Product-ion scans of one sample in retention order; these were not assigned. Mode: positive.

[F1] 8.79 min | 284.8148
284.817 : 100, 200.925 : 84, 238.888 : 79, 240.952 : 77, 279.906 : 60
260.847 : 56

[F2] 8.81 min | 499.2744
499.275 : 100, 284.816 : 40, 482.765 : 15, 278.874 : 15, 323.854 : 14
141.064 : 13, 386.882 : 12, 387.887 : 12, 408.846 : 11, 265.017 : 11
479.783 : 10, 408.734 : 10, 335.085 : 9, 427.843 : 9

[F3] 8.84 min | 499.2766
499.280 : 100, 322.870 : 41, 174.983 : 22, 189.125 : 18, 340.890 : 16
304.844 : 14, 408.861 : 14, 331.076 : 13, 282.827 : 13, 311.820 : 13
184.889 : 12, 419.819 : 10, 233.081 : 10, 356.874 : 10

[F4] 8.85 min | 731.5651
731.564 : 100, 714.456 : 12, 727.237 : 11, 95.088 : 8, 562.758 : 7
363.858 : 7, 529.370 : 7, 299.122 : 6, 604.672 : 6, 360.843 : 6
580.757 : 6, 554.746 : 5, 728.977 : 5, 638.745 : 5

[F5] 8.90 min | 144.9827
144.981 : 100, 121.966 : 79, 103.956 : 40, 122.985 : 24, 122.082 : 4

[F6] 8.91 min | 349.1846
349.183 : 100, 300.899 : 15, 163.908 : 14, 293.215 : 11, 182.008 : 9
300.864 : 8, 347.212 : 7, 307.797 : 7, 168.107 : 3

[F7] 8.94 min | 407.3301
407.331 : 100, 238.907 : 18, 218.936 : 17, 362.814 : 10, 405.240 : 10
237.101 : 10, 302.889 : 10, 248.132 : 6, 405.179 : 4, 228.822 : 3
375.230 : 2

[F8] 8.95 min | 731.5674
731.565 : 100, 698.246 : 8, 699.989 : 8, 621.427 : 8, 729.956 : 7
264.176 : 7, 411.272 : 7, 625.760 : 6, 562.718 : 6, 409.251 : 6
412.346 : 6, 666.773 : 6, 598.885 : 6, 394.944 : 6

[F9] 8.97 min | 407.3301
407.336 : 100, 362.820 : 13, 264.170 : 11, 405.253 : 10, 347.174 : 9
334.243 : 9, 268.851 : 2

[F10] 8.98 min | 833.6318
833.627 : 100, 807.539 : 11, 778.510 : 7, 309.280 : 7, 831.562 : 7
642.689 : 7, 177.113 : 6, 831.300 : 6, 129.090 : 6, 616.471 : 6
798.720 : 6, 569.813 : 6, 829.541 : 6, 820.535 : 5

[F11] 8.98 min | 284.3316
284.330 : 100, 264.912 : 28, 125.094 : 18, 98.960 : 18, 239.145 : 16
280.907 : 16, 266.224 : 16, 240.936 : 12, 242.875 : 10, 187.777 : 4
205.888 : 4, 278.039 : 4, 222.906 : 3

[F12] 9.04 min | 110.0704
110.070 : 100, 109.077 : 74, 110.095 : 14

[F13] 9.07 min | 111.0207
91.011 : 100

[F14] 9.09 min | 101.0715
101.072 : 100, 87.999 : 11, 88.238 : 3

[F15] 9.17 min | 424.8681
360.849 : 100, 308.907 : 32, 376.891 : 30, 90.975 : 29, 222.903 : 28
198.890 : 22, 218.930 : 21, 361.856 : 17, 344.835 : 17, 240.919 : 15
343.842 : 15, 377.889 : 14, 300.906 : 14, 342.841 : 14

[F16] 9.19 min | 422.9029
308.903 : 100, 240.926 : 63, 360.854 : 51, 222.909 : 45, 378.847 : 43
244.911 : 41, 376.896 : 40, 241.915 : 36, 377.888 : 33, 140.065 : 31
286.988 : 29, 356.876 : 25, 224.898 : 24, 360.949 : 24

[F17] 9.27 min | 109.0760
109.076 : 100

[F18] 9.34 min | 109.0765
109.076 : 100, 108.082 : 50

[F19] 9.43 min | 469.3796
469.380 : 100, 287.175 : 52, 104.970 : 47, 422.786 : 30, 344.841 : 29
280.880 : 23, 162.909 : 22, 231.927 : 21, 200.955 : 20, 214.238 : 17
400.880 : 4

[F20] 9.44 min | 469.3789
332.863 : 100, 352.828 : 92, 226.953 : 91, 421.783 : 86, 451.954 : 84
440.803 : 82, 305.226 : 74, 400.882 : 67, 346.817 : 65, 288.181 : 55
420.787 : 54, 362.818 : 50, 385.968 : 29, 286.047 : 25

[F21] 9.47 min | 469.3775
469.377 : 100, 287.175 : 17, 363.821 : 15, 424.814 : 10, 344.824 : 9
426.836 : 8, 422.820 : 7, 467.396 : 7, 403.025 : 7, 420.823 : 5
205.030 : 2, 420.954 : 2

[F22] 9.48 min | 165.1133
124.088 : 100, 125.083 : 38, 125.110 : 33, 79.089 : 7, 124.161 : 5

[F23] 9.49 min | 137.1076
137.107 : 100, 76.346 : 4

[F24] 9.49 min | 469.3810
469.383 : 100, 226.959 : 20, 423.788 : 17, 392.839 : 15, 422.792 : 12
353.801 : 12, 256.828 : 11, 344.810 : 10, 440.783 : 10, 440.810 : 10
467.352 : 9, 400.967 : 9, 403.231 : 8, 427.320 : 8

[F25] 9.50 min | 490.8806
240.918 : 100, 308.911 : 93, 330.885 : 76, 376.887 : 60, 222.906 : 54
329.195 : 53, 254.921 : 43, 226.949 : 40, 265.173 : 40, 303.828 : 39
300.861 : 37, 398.890 : 37, 382.839 : 35, 438.839 : 34

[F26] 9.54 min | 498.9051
226.950 : 100, 323.868 : 79, 294.934 : 64, 162.066 : 56, 452.769 : 46
362.932 : 41, 438.814 : 40, 363.169 : 38, 363.883 : 36, 240.923 : 27
390.865 : 26, 361.231 : 22, 437.865 : 18, 382.811 : 5

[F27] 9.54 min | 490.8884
376.901 : 100, 240.917 : 77, 222.906 : 56, 80.949 : 42, 258.289 : 39
338.861 : 38, 416.887 : 36, 425.204 : 35, 416.944 : 34, 418.875 : 31
308.906 : 31, 354.980 : 31, 300.901 : 29, 380.830 : 28

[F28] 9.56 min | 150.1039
150.103 : 100, 116.973 : 35

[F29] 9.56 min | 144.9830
121.969 : 100, 144.981 : 58, 131.962 : 16, 103.958 : 14, 123.971 : 9

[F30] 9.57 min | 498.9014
226.954 : 100, 390.858 : 77, 322.873 : 70, 158.965 : 68, 362.922 : 31
300.885 : 27, 224.991 : 25, 440.825 : 23, 497.377 : 23, 430.902 : 22
204.125 : 20, 442.797 : 20, 452.939 : 19, 436.858 : 19

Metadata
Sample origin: Homo sapiens
MS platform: maXis
Sample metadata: method: C18 reverse phase, ESI positive, maXis; extract: ethanol-water 1:1; material: facial skin swab; clinical group: healthy
Data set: Shiseido skin samples
Keywords: skin, beauty products
MassIVE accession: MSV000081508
